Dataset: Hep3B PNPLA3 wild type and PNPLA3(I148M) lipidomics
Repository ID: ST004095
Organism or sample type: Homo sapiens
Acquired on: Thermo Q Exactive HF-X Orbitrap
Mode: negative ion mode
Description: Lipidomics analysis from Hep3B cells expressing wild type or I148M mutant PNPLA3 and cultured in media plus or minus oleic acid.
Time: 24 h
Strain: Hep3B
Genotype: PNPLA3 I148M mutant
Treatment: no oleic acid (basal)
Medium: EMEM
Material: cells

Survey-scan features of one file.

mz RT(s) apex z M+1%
858.549 710 7.7e5 1 54
709.552 711 3.8e6 1 42
854.591 712 6.4e6 1 51
801.566 712 1.3e6 - -
775.550 713 3.5e6 - -
235.926 713 1.1e6 - -
740.524 715 1.4e7 1 43
764.524 717 4.8e7 1 47
816.577 717 6.1e6 1 50
702.508 717 5.3e6 1 45
832.511 717 1.4e6 1 45
887.566 717 8.3e6 1 53
911.566 718 1.1e6 1 52
766.538 720 1.4e7 1 42
728.524 723 6.7e6 1 45
722.514 723 2.3e6 1 44
840.576 724 1.3e6 1 56
582.511 726 3.1e7 1 38
778.539 726 3.1e6 1 47
536.505 726 2.7e6 1 37
572.482 726 1.2e6 1 41
650.498 727 1.6e7 1 40
752.524 727 1.6e7 1 48
599.501 727 1.1e6 1 44
820.512 727 6.1e5 1 46
861.550 727 3.7e5 1 88
748.529 728 2.7e6 1 47
899.566 730 6.7e5 1 52
812.545 731 9.3e6 1 50
761.536 731 4.9e5 - -
836.545 732 1.6e6 1 51
774.529 732 8.7e5 - -
248.960 737 3.0e6 - -
799.550 739 4.3e5 1 68
728.524 740 1.9e6 1 45
842.593 740 1.1e6 - -
754.540 740 8.6e5 1 47
813.597 741 1.7e6 1 52
793.629 741 7.0e5 - -
766.540 743 5.3e6 1 44
838.597 743 4.3e5 - -
676.514 744 1.6e6 1 44
843.594 744 9.0e5 1 43
904.607 744 7.4e5 1 58
775.598 745 1.2e7 1 49
608.526 745 2.2e6 1 43
913.581 745 1.9e6 1 60
231.931 745 1.1e6 - -
249.978 745 3.8e5 - -
878.592 746 6.0e6 1 57
740.524 746 5.3e6 1 46
715.575 746 7.1e5 1 44
880.607 746 4.4e6 1 50
846.549 747 2.4e6 1 48
1512.121 747 2.0e6 1 84
778.561 748 1.2e8 1 46
887.566 748 4.9e6 1 58
718.540 748 2.9e6 1 42
778.957 748 4.5e5 1 55
816.552 750 1.8e6 1 59
1538.137 751 4.2e6 1 98
811.269 751 7.2e5 - -
797.969 751 7.2e5 - -
906.622 751 7.1e5 1 63
214.405 751 5.1e5 - -
1524.101 751 4.2e5 1 85
874.572 752 8.0e5 - -
804.665 753 2.0e6 1 50
935.538 753 4.4e5 - -
1633.142 753 5.9e5 1 38
858.528 753 4.6e5 1 68
804.577 754 2.8e8 1 49
790.540 754 3.9e7 1 51
1564.153 754 9.0e6 1 94
872.563 754 4.9e6 1 51
1550.117 754 1.6e6 1 98
804.978 754 7.0e5 1 59
875.569 754 6.2e5 - -
201.143 754 5.7e5 - -
201.149 754 4.9e5 - -
745.559 755 2.9e6 1 28
821.568 755 4.0e5 1 57
1590.168 756 2.1e6 1 94
772.596 756 8.8e5 1 47
794.549 756 7.5e5 1 50
1632.139 756 4.7e5 - -
804.716 756 4.1e5 - -
934.536 757 6.6e5 - -
771.573 757 4.6e5 - -
690.508 758 2.3e6 1 48
937.611 758 1.8e6 1 50
839.564 759 8.0e5 - -
838.560 761 1.7e6 - -
899.582 761 5.7e5 - -
830.592 762 4.5e7 1 51
818.571 762 1.6e6 1 48
770.572 763 8.2e5 - -
863.566 764 2.7e6 1 52
898.581 764 9.9e5 - -
748.529 764 7.8e5 - -
584.527 764 4.1e5 - -
716.524 765 6.8e7 1 44
1476.100 765 2.0e6 1 81
801.614 765 1.4e6 1 42
812.545 765 7.5e5 - -
1434.052 766 4.8e5 1 91
784.512 766 1.5e6 1 46
235.926 766 1.0e6 - -
249.978 766 3.6e5 - -
1502.116 767 1.4e6 1 89
860.592 767 4.5e5 1 49
1460.070 768 4.3e5 1 92
742.619 769 4.1e5 - -
881.611 770 9.7e5 - -
901.581 770 7.2e5 1 54
742.540 771 6.2e7 1 46
810.527 771 1.6e6 1 48
1529.130 771 3.9e5 1 61
1486.081 771 3.9e5 1 103
854.592 773 1.4e7 1 54
248.960 773 5.9e5 - -
922.580 773 3.8e5 1 55
1510.084 774 6.4e5 1 103
1484.069 774 3.9e5 1 119
1095.852 776 8.9e5 1 63
1552.131 776 6.9e5 1 99
581.527 776 5.4e5 - -
902.516 776 4.5e5 - -
1027.866 777 4.8e6 1 66
1526.116 777 1.6e6 1 105
889.583 777 9.1e5 - -
766.127 777 6.6e5 - -
1576.131 777 6.5e5 1 85
766.540 778 3.1e8 1 48
1534.085 778 8.4e6 1 92
749.534 778 2.2e6 1 46
766.927 778 1.0e6 1 50
1008.902 778 9.8e5 1 37
896.497 778 9.5e5 1 54
772.761 778 8.1e5 - -
760.393 778 8.0e5 - -
880.528 778 5.9e5 1 67
850.501 778 4.4e5 1 48
761.384 778 3.9e5 - -
726.646 778 3.9e5 - -
773.777 778 3.9e5 - -
834.527 779 6.1e6 1 51
766.457 779 1.6e6 - -
1556.070 779 7.7e5 1 104
766.670 779 5.2e5 2 59
890.586 779 4.6e5 1 44
766.385 779 3.7e5 3 87
1007.899 780 1.3e6 - -
730.619 780 6.5e5 - -
214.405 780 5.2e5 - -
747.617 780 3.6e5 - -
788.545 781 6.0e6 1 44
775.552 781 4.8e6 1 53
745.610 781 1.9e6 - -
596.526 781 9.0e5 1 36
725.642 781 9.0e5 - -
1560.101 781 5.6e5 1 81
584.525 782 6.6e5 1 40
792.553 783 1.4e7 1 54
860.542 785 4.8e5 1 61
814.560 789 3.9e5 1 59
793.580 791 7.6e5 - -
863.566 792 4.1e5 - -
742.540 793 3.9e7 1 46
810.527 793 1.7e6 1 49
898.580 795 8.0e5 1 53
793.630 795 6.9e5 1 45
798.607 795 5.5e5 - -
801.574 796 4.9e5 - -
889.582 799 3.1e6 1 53
1277.810 800 8.8e5 1 69
774.545 801 2.3e6 - -
754.540 801 1.7e6 1 44
776.547 801 7.2e5 - -
781.559 806 3.7e5 1 31
789.614 808 4.1e5 1 51
792.578 810 1.4e6 - -
1124.731 810 7.3e5 1 60
756.555 815 1.7e6 1 45
792.557 816 2.5e6 1 49
768.556 818 1.5e7 1 47
818.593 818 5.1e6 1 50
730.540 818 4.5e6 1 46
844.608 818 1.7e6 1 51
836.543 818 8.4e5 1 55
700.529 818 6.2e5 1 47
1176.763 818 4.8e5 1 65
882.623 818 8.4e5 - -
794.571 820 9.4e5 1 52
726.545 820 4.7e5 1 44
856.608 821 3.6e6 1 54
883.627 821 4.5e5 - -
820.598 823 8.2e5 1 33
750.545 827 3.1e6 1 50
888.625 828 6.4e5 1 61
